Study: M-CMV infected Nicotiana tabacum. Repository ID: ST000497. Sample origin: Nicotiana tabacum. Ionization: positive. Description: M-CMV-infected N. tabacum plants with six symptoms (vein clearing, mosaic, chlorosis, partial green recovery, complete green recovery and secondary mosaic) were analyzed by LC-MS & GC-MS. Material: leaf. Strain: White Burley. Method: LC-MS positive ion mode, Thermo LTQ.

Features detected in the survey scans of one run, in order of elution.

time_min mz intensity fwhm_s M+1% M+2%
2.46 189.1 1.8e4 3 - -
2.46 310.2 1.6e4 2 - -
2.46 172.1 1.6e4 14 - -
2.46 177.1 1.0e4 24 - -
2.47 272.2 2.6e4 2 - -
2.47 345.3 1.0e4 8 - -
2.47 273.2 8.8e3 3 - -
2.48 371.3 3.2e4 2 - -
2.48 377.2 3.0e4 2 25 -
2.48 193.1 2.7e4 2 - -
2.48 333.4 1.3e4 2 - -
2.49 262.4 4.0e4 2 27 -
2.49 416.4 1.6e4 2 34 14
2.49 330.3 1.6e4 2 - -
2.49 324.8 1.4e4 4 - -
2.49 403.3 1.2e4 3 32 -
2.49 604.2 1.0e4 3 - -
2.49 125.1 1.0e4 30 - -
2.49 350.4 9.8e3 3 - -
2.49 395.3 9.6e3 12 - -
2.49 381.4 9.1e3 3 - -
2.49 496.5 2.4e4 2 49 -
2.49 292.9 1.9e4 3 - -
2.50 268.2 2.0e4 3 - -
2.50 536.2 1.4e4 5 - -
2.50 405.5 8.6e3 8 - -
2.51 274.2 1.0e4 2 - -
2.52 328.5 1.2e4 2 - -
2.52 227.1 4.2e4 2 23 -
2.52 145.1 2.4e4 25 - -
2.52 483.6 9.6e3 4 - -
2.53 392.1 2.3e4 3 43 -
2.53 218.1 2.0e4 7 - -
2.53 426.1 1.6e4 4 - -
2.53 353.2 1.4e4 3 - -
2.53 276.1 1.4e4 2 - -
2.53 242.2 1.1e4 3 - -
2.53 381.4 1.1e4 2 - -
2.53 414.2 9.3e3 3 - -
2.53 850.7 8.6e3 5 44 -
